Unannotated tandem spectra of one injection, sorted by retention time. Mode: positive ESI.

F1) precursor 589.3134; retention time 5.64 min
[
* 125.0941, 0.317
* 157.0835, 0.172
* 171.0992, 0.244
* 175.0943, 0.155
* 189.1091, 0.449
* 213.1087, 0.435
* 227.1243, 1.000
* 228.1273, 0.144
* 383.1998, 0.432
* 397.2168, 0.220
* 401.2115, 0.549
* 415.2263, 0.282
* 553.2938, 0.190
* 571.3033, 0.211
]

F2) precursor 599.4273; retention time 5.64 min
[
* 99.0803, 0.115
* 117.0895, 1.000
* 125.0923, 0.096
* 175.1300, 0.396
* 189.1084, 0.122
* 227.1245, 0.142
* 233.1724, 0.192
* 261.1064, 0.258
* 337.0972, 0.097
* 353.1951, 0.137
* 365.1287, 0.294
* 369.1921, 0.103
* 596.3262, 0.150
* 597.3450, 0.269
]

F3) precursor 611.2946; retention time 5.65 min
[
* 117.0894, 0.016
* 125.0948, 0.024
* 131.0683, 0.041
* 189.1111, 0.016
* 197.0749, 0.018
* 211.0910, 0.054
* 213.1083, 0.017
* 227.1248, 0.031
* 423.1920, 0.168
* 424.1963, 0.033
* 437.2087, 0.097
* 438.2134, 0.017
* 609.3171, 0.028
* 611.2953, 1.000
]

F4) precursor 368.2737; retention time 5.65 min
[
* 81.0708, 0.067
* 85.0287, 1.000
* 95.0846, 0.088
* 107.0849, 0.069
* 109.1004, 0.074
* 119.0836, 0.051
* 123.1154, 0.089
* 133.0993, 0.063
* 144.1000, 0.234
* 147.1163, 0.067
* 163.1464, 0.088
* 189.1604, 0.117
* 207.1714, 0.058
* 368.2733, 0.655
]

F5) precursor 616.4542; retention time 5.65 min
[
* 117.0901, 1.000
* 131.0684, 0.511
* 175.1309, 0.515
* 233.1708, 0.344
* 261.1061, 0.291
* 303.1142, 0.312
* 337.1006, 0.264
* 393.9664, 0.225
* 475.9848, 0.241
* 477.9862, 0.388
* 539.9989, 0.805
* 558.0092, 0.425
* 613.2992, 0.680
* 614.2954, 0.260
]

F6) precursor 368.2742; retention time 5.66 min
[
* 81.0700, 0.112
* 85.0283, 1.000
* 95.0847, 0.098
* 107.0851, 0.064
* 109.0997, 0.080
* 119.0842, 0.057
* 123.1137, 0.065
* 133.0981, 0.068
* 135.0196, 0.088
* 144.1000, 0.142
* 147.1145, 0.061
* 189.1600, 0.091
* 366.1345, 0.050
* 368.2742, 0.553
]

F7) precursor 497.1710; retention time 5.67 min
[
* 89.0591, 0.013
* 133.0848, 0.009
* 149.0577, 0.012
* 157.0818, 0.012
* 233.0753, 0.223
* 234.0782, 0.025
* 261.1062, 0.062
* 262.1092, 0.008
* 305.0941, 0.013
* 381.0892, 0.235
* 382.0921, 0.057
* 383.0930, 0.009
* 495.2911, 0.008
* 497.1713, 1.000
]

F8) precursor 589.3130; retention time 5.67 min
[
* 125.0944, 0.318
* 153.0887, 0.164
* 157.0847, 0.216
* 171.0993, 0.194
* 189.1086, 0.400
* 213.1086, 0.388
* 227.1245, 1.000
* 228.1275, 0.159
* 383.2013, 0.371
* 397.2157, 0.229
* 401.2115, 0.562
* 415.2258, 0.222
* 553.2939, 0.184
* 571.3033, 0.190
]

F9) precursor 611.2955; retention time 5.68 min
[
* 125.0941, 0.036
* 131.0682, 0.107
* 133.0852, 0.041
* 189.1082, 0.033
* 211.0891, 0.065
* 227.1246, 0.077
* 267.1570, 0.032
* 415.2281, 0.032
* 423.1922, 0.216
* 424.1973, 0.040
* 437.2078, 0.092
* 608.3748, 0.034
* 609.3147, 0.071
* 611.2966, 1.000
]

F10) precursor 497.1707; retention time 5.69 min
[
* 129.0504, 0.014
* 149.0568, 0.009
* 233.0749, 0.318
* 234.0786, 0.046
* 261.1046, 0.041
* 262.1084, 0.015
* 277.0638, 0.044
* 283.1725, 0.009
* 305.0937, 0.013
* 381.0883, 0.289
* 382.0926, 0.065
* 383.0950, 0.010
* 495.2823, 0.012
* 497.1708, 1.000
]

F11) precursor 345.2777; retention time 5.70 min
[
* 85.0284, 1.000
* 86.0315, 0.047
* 95.0837, 0.028
* 105.0327, 0.246
* 109.0982, 0.024
* 133.0264, 0.088
* 144.0998, 0.142
* 149.0567, 0.143
* 163.0729, 0.150
* 177.0526, 0.030
* 183.1725, 0.073
* 285.2016, 0.152
* 286.2053, 0.030
* 345.2783, 0.119
]

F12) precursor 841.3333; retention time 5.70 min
[
* 279.1709, 0.047
* 339.1889, 0.062
* 340.1946, 0.022
* 399.2106, 0.024
* 481.2143, 0.018
* 541.2349, 0.025
* 601.2524, 0.019
* 661.2747, 0.066
* 721.2930, 0.132
* 722.2976, 0.057
* 781.3148, 0.314
* 782.3180, 0.137
* 783.3184, 0.029
* 841.3351, 1.000
]

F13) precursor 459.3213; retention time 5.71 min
[
* 97.1012, 0.014
* 107.0842, 0.014
* 109.0997, 0.018
* 135.1171, 0.013
* 149.0926, 0.013
* 163.1115, 0.015
* 227.1195, 0.016
* 245.0634, 0.015
* 247.0839, 0.018
* 251.1303, 0.019
* 261.1069, 0.015
* 457.2147, 0.015
* 457.3053, 0.179
* 459.3225, 1.000
]

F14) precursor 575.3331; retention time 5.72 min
[
* 97.1001, 0.192
* 125.0943, 0.585
* 171.0989, 0.378
* 189.1091, 0.922
* 227.1239, 1.000
* 245.1345, 0.487
* 261.1056, 0.459
* 337.0998, 0.533
* 369.2215, 0.484
* 387.2308, 0.636
* 415.2262, 0.360
* 539.3129, 0.203
* 557.3242, 0.267
* 575.3306, 0.565
]

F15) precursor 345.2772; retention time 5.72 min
[
* 85.0281, 1.000
* 86.0309, 0.047
* 95.0856, 0.065
* 105.0322, 0.383
* 133.0275, 0.060
* 144.0996, 0.153
* 147.1142, 0.085
* 149.0571, 0.147
* 163.0734, 0.290
* 165.1247, 0.072
* 183.1716, 0.049
* 229.1387, 0.111
* 285.2038, 0.117
* 345.2770, 0.097
]

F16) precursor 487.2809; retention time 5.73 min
[
* 97.0995, 0.021
* 125.0969, 0.026
* 133.0973, 0.016
* 149.0572, 0.021
* 163.0691, 0.016
* 261.1067, 0.037
* 263.0790, 0.018
* 387.2332, 0.019
* 429.2753, 0.166
* 430.2828, 0.048
* 445.2338, 0.028
* 484.2660, 0.018
* 485.2846, 0.027
* 487.2810, 1.000
]

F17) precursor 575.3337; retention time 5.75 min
[
* 97.1006, 0.236
* 125.0943, 0.637
* 171.0993, 0.463
* 189.1093, 0.771
* 227.1242, 1.000
* 245.1342, 0.394
* 261.1050, 0.314
* 337.0994, 0.402
* 369.2218, 0.454
* 387.2314, 0.626
* 415.2266, 0.312
* 539.3150, 0.214
* 557.3229, 0.212
* 575.3310, 0.188
]

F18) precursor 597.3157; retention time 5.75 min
[
* 125.0952, 0.033
* 133.0855, 0.020
* 171.1000, 0.028
* 189.1085, 0.023
* 211.0897, 0.062
* 227.1218, 0.055
* 371.2047, 0.018
* 387.2296, 0.032
* 409.2135, 0.228
* 410.2163, 0.047
* 437.2089, 0.087
* 438.2156, 0.019
* 595.3354, 0.216
* 597.3168, 1.000
]

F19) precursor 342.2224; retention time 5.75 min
[
* 85.0286, 0.561
* 86.0961, 0.374
* 105.0321, 1.000
* 119.0841, 0.162
* 132.1001, 0.196
* 133.0990, 0.291
* 147.1142, 0.411
* 154.0843, 0.209
* 163.0736, 0.885
* 165.1251, 0.144
* 192.1346, 0.123
* 193.1194, 0.337
* 210.1446, 0.341
* 278.2075, 0.433
]

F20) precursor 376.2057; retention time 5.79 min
[
* 93.0707, 0.096
* 105.0321, 0.210
* 120.0790, 1.000
* 121.0826, 0.107
* 133.0997, 0.201
* 146.0580, 0.113
* 147.1143, 0.179
* 149.0581, 0.242
* 163.0729, 0.111
* 165.1238, 0.102
* 166.0842, 0.227
* 193.1204, 0.247
* 312.1925, 0.243
* 374.1597, 0.102
]

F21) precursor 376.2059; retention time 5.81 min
[
* 105.0320, 0.132
* 105.0678, 0.103
* 120.0797, 1.000
* 121.0265, 0.190
* 125.0935, 0.118
* 147.1138, 0.146
* 149.0574, 0.389
* 163.0731, 0.164
* 166.0827, 0.104
* 179.0661, 0.111
* 187.1351, 0.094
* 201.1450, 0.122
* 245.1317, 0.097
* 312.1895, 0.091
]

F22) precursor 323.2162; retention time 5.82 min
[
* 83.0843, 0.099
* 97.1003, 0.080
* 105.0689, 0.107
* 109.0610, 0.112
* 109.1009, 0.086
* 177.0872, 0.089
* 179.0654, 0.179
* 195.0996, 0.107
* 197.0111, 0.111
* 207.0954, 0.138
* 215.0179, 0.089
* 227.0551, 0.427
* 245.0661, 1.000
* 263.0743, 0.413
]

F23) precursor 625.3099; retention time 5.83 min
[
* 211.0902, 0.024
* 227.1237, 0.016
* 393.9641, 0.023
* 437.2079, 0.082
* 438.2126, 0.022
* 455.9808, 0.021
* 475.9865, 0.024
* 477.9824, 0.042
* 539.9980, 0.106
* 541.0015, 0.020
* 558.0087, 0.037
* 622.0198, 1.000
* 623.0229, 0.257
* 625.3101, 0.300
]

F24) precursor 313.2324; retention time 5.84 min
[
* 81.0703, 0.066
* 93.0690, 0.065
* 95.0862, 0.087
* 105.0325, 0.394
* 107.0848, 0.096
* 109.1005, 0.078
* 121.0994, 0.060
* 133.0994, 0.086
* 149.0576, 1.000
* 150.0624, 0.062
* 151.1101, 0.063
* 165.1246, 0.118
* 277.2124, 0.105
* 295.2213, 0.127
]

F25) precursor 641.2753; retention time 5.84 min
[
* 125.0945, 0.075
* 227.1235, 0.547
* 228.1288, 0.088
* 245.0661, 0.089
* 263.0771, 0.321
* 295.2210, 0.109
* 301.0917, 0.092
* 415.1595, 0.146
* 453.1737, 0.726
* 454.1764, 0.174
* 471.1828, 0.319
* 472.1878, 0.106
* 639.3256, 0.127
* 641.2752, 1.000
]

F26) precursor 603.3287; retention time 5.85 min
[
* 125.0941, 0.346
* 153.0884, 0.178
* 171.0986, 0.281
* 189.1090, 0.530
* 227.1241, 1.000
* 228.1276, 0.146
* 245.1341, 0.094
* 379.2055, 0.108
* 397.2162, 0.636
* 398.2209, 0.136
* 415.2268, 0.637
* 416.2300, 0.165
* 567.3099, 0.132
* 585.3200, 0.166
]

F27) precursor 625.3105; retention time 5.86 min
[
* 331.9490, 0.014
* 393.9647, 0.025
* 413.9684, 0.017
* 415.9661, 0.019
* 437.2076, 0.035
* 455.9807, 0.021
* 475.9865, 0.026
* 477.9810, 0.043
* 539.9974, 0.112
* 541.0005, 0.021
* 558.0085, 0.043
* 622.0193, 1.000
* 623.0222, 0.257
* 625.3104, 0.136
]

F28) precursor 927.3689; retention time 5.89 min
[
* 305.1838, 0.022
* 365.2075, 0.029
* 366.2112, 0.015
* 425.2266, 0.028
* 627.2713, 0.011
* 687.2862, 0.015
* 747.3111, 0.038
* 748.3139, 0.014
* 807.3310, 0.080
* 808.3336, 0.034
* 867.3489, 0.239
* 868.3528, 0.095
* 869.3602, 0.031
* 927.3698, 1.000
]

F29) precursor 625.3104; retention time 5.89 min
[
* 295.2220, 0.016
* 331.9487, 0.012
* 393.9652, 0.021
* 413.9702, 0.015
* 415.9648, 0.016
* 455.9802, 0.019
* 475.9875, 0.024
* 477.9814, 0.042
* 539.9975, 0.110
* 541.0016, 0.020
* 558.0078, 0.039
* 622.0197, 1.000
* 623.0226, 0.257
* 625.3117, 0.023
]

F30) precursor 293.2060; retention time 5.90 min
[
* 79.0544, 0.308
* 81.0700, 0.353
* 93.0701, 0.417
* 95.0492, 0.445
* 95.0844, 0.431
* 105.0680, 0.471
* 107.0848, 0.436
* 133.0993, 0.535
* 135.0787, 0.300
* 147.1137, 0.428
* 151.1088, 0.375
* 165.1227, 0.285
* 179.1402, 1.000
* 277.2124, 0.410
]

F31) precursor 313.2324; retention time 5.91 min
[
* 81.0701, 0.124
* 95.0853, 0.134
* 105.0324, 0.418
* 105.0690, 0.114
* 107.0845, 0.169
* 119.0838, 0.109
* 123.1155, 0.127
* 133.0997, 0.127
* 147.1150, 0.186
* 149.0577, 1.000
* 165.1258, 0.121
* 179.1404, 0.253
* 277.2120, 0.242
* 295.2227, 0.245
]

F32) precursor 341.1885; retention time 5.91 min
[
* 91.0551, 0.065
* 95.0860, 0.127
* 105.0321, 0.977
* 107.0835, 0.110
* 121.1002, 0.077
* 125.0941, 0.061
* 131.0837, 0.061
* 133.0979, 0.065
* 135.0754, 0.061
* 163.0730, 0.811
* 259.1641, 0.116
* 285.1261, 0.205
* 317.1612, 0.056
* 341.1885, 1.000
]

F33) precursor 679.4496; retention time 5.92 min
[
* 335.2158, 0.022
* 337.1000, 0.033
* 351.1565, 0.010
* 363.1148, 0.009
* 365.1298, 0.114
* 365.1865, 0.016
* 365.2256, 0.023
* 366.1333, 0.026
* 367.1527, 0.010
* 367.2057, 0.021
* 367.2389, 0.016
* 369.1666, 0.010
* 677.4321, 0.038
* 679.4503, 1.000
]

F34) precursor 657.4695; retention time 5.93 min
[
* 117.0897, 1.000
* 175.1299, 0.485
* 227.1245, 0.295
* 233.1702, 0.123
* 335.2156, 0.230
* 341.1886, 0.535
* 342.1922, 0.124
* 345.1590, 0.141
* 347.1778, 0.122
* 349.1925, 0.131
* 351.1797, 0.151
* 357.2731, 0.128
* 369.1892, 0.320
* 655.3444, 0.132
]

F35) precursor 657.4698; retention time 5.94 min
[
* 99.0796, 0.100
* 115.0742, 0.156
* 117.0900, 1.000
* 165.0897, 0.074
* 175.1305, 0.512
* 227.1251, 0.177
* 233.1724, 0.208
* 335.2161, 0.109
* 341.1893, 0.179
* 347.1805, 0.077
* 353.1958, 0.071
* 369.1912, 0.260
* 371.2066, 0.089
* 387.2033, 0.085
]

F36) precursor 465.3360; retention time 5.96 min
[
* 81.0706, 0.185
* 95.0836, 0.091
* 97.0663, 0.123
* 99.0799, 0.254
* 109.0626, 0.087
* 115.0746, 0.593
* 116.0778, 0.123
* 121.0980, 0.087
* 131.0849, 0.084
* 139.0712, 0.088
* 157.1213, 1.000
* 163.0730, 0.209
* 163.1473, 0.082
* 175.1326, 0.112
]

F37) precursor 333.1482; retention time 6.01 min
[
* 105.0326, 0.298
* 106.0359, 0.026
* 149.0578, 1.000
* 150.0613, 0.113
* 178.9990, 0.014
* 197.0091, 0.029
* 215.0196, 0.049
]

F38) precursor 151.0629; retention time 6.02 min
[
* 77.0392, 0.256
* 78.0424, 0.026
* 95.0487, 0.317
* 96.0522, 0.038
* 105.0342, 1.000
* 106.0372, 0.160
* 149.0577, 0.170
]

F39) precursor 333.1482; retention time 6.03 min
[
* 105.0326, 0.294
* 106.0359, 0.022
* 149.0577, 1.000
* 150.0611, 0.112
* 178.9991, 0.017
* 197.0096, 0.031
* 215.0195, 0.042
]

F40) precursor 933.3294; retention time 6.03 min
[
* 451.0325, 0.015
* 469.0403, 0.088
* 470.0440, 0.018
* 619.2171, 1.000
* 620.2200, 0.361
* 621.2181, 0.103
* 622.2190, 0.021
* 623.2105, 0.016
* 637.2272, 0.111
* 638.2294, 0.040
* 639.2270, 0.014
* 660.2435, 0.011
* 665.2904, 0.012
]

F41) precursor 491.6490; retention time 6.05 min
[
* 105.0325, 0.377
* 149.0576, 0.597
* 150.0607, 0.067
* 178.9991, 0.035
* 197.0088, 0.067
* 215.0191, 0.102
* 267.0502, 0.056
* 285.0596, 0.087
* 334.0918, 1.000
* 335.0947, 0.130
* 371.0752, 0.122
* 389.0850, 0.084
* 475.1001, 0.267
* 476.1033, 0.083
]

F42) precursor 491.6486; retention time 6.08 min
[
* 105.0324, 0.399
* 149.0575, 0.618
* 150.0606, 0.061
* 197.0090, 0.061
* 215.0190, 0.112
* 267.0497, 0.063
* 285.0603, 0.100
* 334.0914, 1.000
* 335.0938, 0.118
* 345.0588, 0.035
* 371.0744, 0.118
* 389.0845, 0.090
* 475.0994, 0.291
* 476.1034, 0.074
]

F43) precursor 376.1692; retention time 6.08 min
[
* 105.0327, 0.208
* 106.0357, 0.023
* 149.0575, 1.000
* 150.0607, 0.115
]

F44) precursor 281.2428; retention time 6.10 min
[
* 81.0696, 0.611
* 83.0856, 0.243
* 93.0693, 0.313
* 95.0844, 1.000
* 97.1005, 0.330
* 105.0676, 0.340
* 107.0840, 0.422
* 109.1000, 0.625
* 119.0840, 0.342
* 121.0994, 0.336
* 123.1154, 0.260
* 133.0984, 0.421
* 147.1142, 0.370
* 161.1305, 0.336
]

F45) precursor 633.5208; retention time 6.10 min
[
* 97.1004, 0.094
* 111.1153, 0.081
* 149.0574, 1.000
* 150.0610, 0.085
* 155.1404, 0.097
* 165.1242, 0.072
* 245.2223, 0.217
* 253.2488, 0.073
* 263.2326, 0.340
* 279.2279, 0.074
* 281.2431, 0.639
* 282.2461, 0.118
* 299.2534, 0.459
* 300.2567, 0.093
]

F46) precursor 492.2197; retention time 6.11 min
[
* 105.0323, 0.435
* 149.0576, 0.600
* 150.0603, 0.063
* 197.0099, 0.064
* 215.0188, 0.111
* 267.0498, 0.049
* 285.0598, 0.102
* 334.0914, 1.000
* 335.0944, 0.121
* 371.0750, 0.116
* 373.2203, 0.067
* 389.0849, 0.089
* 475.0990, 0.232
* 476.1015, 0.061
]

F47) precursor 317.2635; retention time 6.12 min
[
* 95.0484, 0.011
* 105.0324, 0.386
* 106.0359, 0.029
* 149.0574, 1.000
* 150.0606, 0.101
]

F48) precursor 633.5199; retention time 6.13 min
[
* 97.1001, 0.064
* 111.1161, 0.062
* 149.0573, 1.000
* 150.0605, 0.095
* 155.1413, 0.062
* 179.1402, 0.060
* 245.2232, 0.137
* 263.2325, 0.250
* 279.2278, 0.121
* 281.2430, 0.447
* 282.2466, 0.089
* 299.2529, 0.324
* 300.2574, 0.059
* 337.0994, 0.118
]

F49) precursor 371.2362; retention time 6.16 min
[
* 83.0866, 0.282
* 97.0992, 0.509
* 105.0322, 0.270
* 107.0840, 0.357
* 109.1012, 0.237
* 125.0935, 0.892
* 127.1096, 0.312
* 149.0575, 1.000
* 171.0980, 0.284
* 189.1089, 0.383
* 227.0564, 0.235
* 245.0656, 0.378
* 263.0763, 0.414
* 371.2402, 0.442
]

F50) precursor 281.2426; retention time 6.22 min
[
* 69.0711, 0.167
* 81.0698, 0.687
* 91.0536, 0.248
* 93.0699, 0.260
* 95.0848, 1.000
* 105.0692, 0.236
* 107.0846, 0.225
* 109.0998, 0.563
* 119.0836, 0.175
* 123.1147, 0.286
* 133.0982, 0.243
* 135.1148, 0.193
* 147.1144, 0.263
* 161.1292, 0.214
]

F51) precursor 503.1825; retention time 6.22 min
[
* 99.0434, 0.035
* 105.0323, 0.135
* 106.0360, 0.016
* 121.0255, 0.012
* 149.0574, 1.000
* 150.0609, 0.108
* 163.0706, 0.013
* 193.0829, 0.050
* 282.0788, 0.028
* 337.1217, 0.020
* 373.2186, 0.030
* 501.3297, 0.074
]

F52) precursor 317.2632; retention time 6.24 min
[
* 81.0700, 0.028
* 95.0851, 0.047
* 97.1007, 0.020
* 105.0323, 0.395
* 106.0358, 0.036
* 107.0834, 0.015
* 109.1000, 0.035
* 119.0837, 0.014
* 123.1155, 0.016
* 133.0994, 0.019
* 135.1147, 0.014
* 141.1249, 0.016
* 149.0573, 1.000
* 150.0610, 0.102
]

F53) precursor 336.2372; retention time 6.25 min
[
* 95.0500, 0.097
* 95.0853, 0.130
* 105.0325, 1.000
* 106.0369, 0.096
* 149.0571, 0.816
* 150.0604, 0.168
* 178.9998, 0.126
* 197.0096, 0.269
* 215.0193, 0.478
* 243.0853, 0.094
* 247.0810, 0.246
* 261.0952, 0.227
* 267.0477, 0.133
* 285.0631, 0.147
]

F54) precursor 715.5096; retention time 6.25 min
[
* 99.0792, 0.097
* 115.0741, 0.208
* 117.0894, 1.000
* 118.0926, 0.146
* 175.1305, 0.846
* 189.1071, 0.090
* 227.1250, 0.093
* 233.1722, 0.283
* 291.2115, 0.090
* 337.0962, 0.099
* 397.2497, 0.073
* 399.0696, 0.105
* 403.2350, 0.096
* 713.4069, 0.105
]

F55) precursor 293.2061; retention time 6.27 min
[
* 81.0708, 0.072
* 95.0480, 0.192
* 95.0849, 0.084
* 107.0832, 0.079
* 109.0992, 0.085
* 119.0831, 0.102
* 121.0630, 0.077
* 149.0921, 0.117
* 151.1091, 0.309
* 165.1258, 0.067
* 179.1393, 0.130
* 195.1355, 0.068
* 215.0184, 0.101
* 293.2069, 1.000
]

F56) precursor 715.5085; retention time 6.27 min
[
* 99.0799, 0.089
* 115.0749, 0.125
* 117.0891, 1.000
* 118.0944, 0.084
* 157.1204, 0.056
* 175.1301, 0.465
* 176.1344, 0.083
* 227.1229, 0.073
* 233.1713, 0.230
* 291.2127, 0.068
* 337.0954, 0.063
* 403.2383, 0.099
* 713.3866, 0.123
* 713.8868, 0.070
]

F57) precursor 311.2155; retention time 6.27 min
[
* 81.0697, 0.025
* 93.0694, 0.034
* 95.0479, 0.038
* 95.0866, 0.030
* 105.0323, 0.395
* 109.0995, 0.035
* 122.9813, 0.023
* 133.1000, 0.027
* 140.9925, 0.050
* 149.0574, 1.000
* 149.0950, 0.035
* 247.2021, 0.052
* 293.2056, 0.111
* 294.2076, 0.022
]

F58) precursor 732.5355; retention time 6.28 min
[
* 117.0892, 1.000
* 131.0686, 0.406
* 157.0999, 0.118
* 175.1301, 0.733
* 227.1255, 0.114
* 233.1715, 0.273
* 239.0786, 0.125
* 291.2136, 0.154
* 337.0999, 0.100
* 419.2358, 0.110
* 493.2245, 0.105
* 613.2611, 0.191
* 673.2856, 0.366
* 732.5339, 0.142
]

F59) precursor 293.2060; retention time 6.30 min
[
* 79.0542, 0.054
* 81.0677, 0.073
* 93.0685, 0.047
* 95.0492, 0.134
* 95.0836, 0.076
* 105.0679, 0.065
* 121.0982, 0.064
* 131.0844, 0.048
* 147.1136, 0.050
* 151.1096, 0.146
* 165.1248, 0.068
* 197.0099, 0.073
* 215.0192, 0.092
* 293.2068, 1.000
]

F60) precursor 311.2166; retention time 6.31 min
[
* 79.0544, 0.022
* 81.0695, 0.034
* 93.0706, 0.026
* 95.0477, 0.028
* 95.0846, 0.030
* 105.0321, 0.466
* 107.0839, 0.026
* 109.0971, 0.023
* 121.0997, 0.025
* 149.0571, 1.000
* 177.1251, 0.023
* 247.2007, 0.032
* 293.2059, 0.189
* 294.2110, 0.040
]

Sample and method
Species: Homo sapiens
Acquired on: maXis
Preparation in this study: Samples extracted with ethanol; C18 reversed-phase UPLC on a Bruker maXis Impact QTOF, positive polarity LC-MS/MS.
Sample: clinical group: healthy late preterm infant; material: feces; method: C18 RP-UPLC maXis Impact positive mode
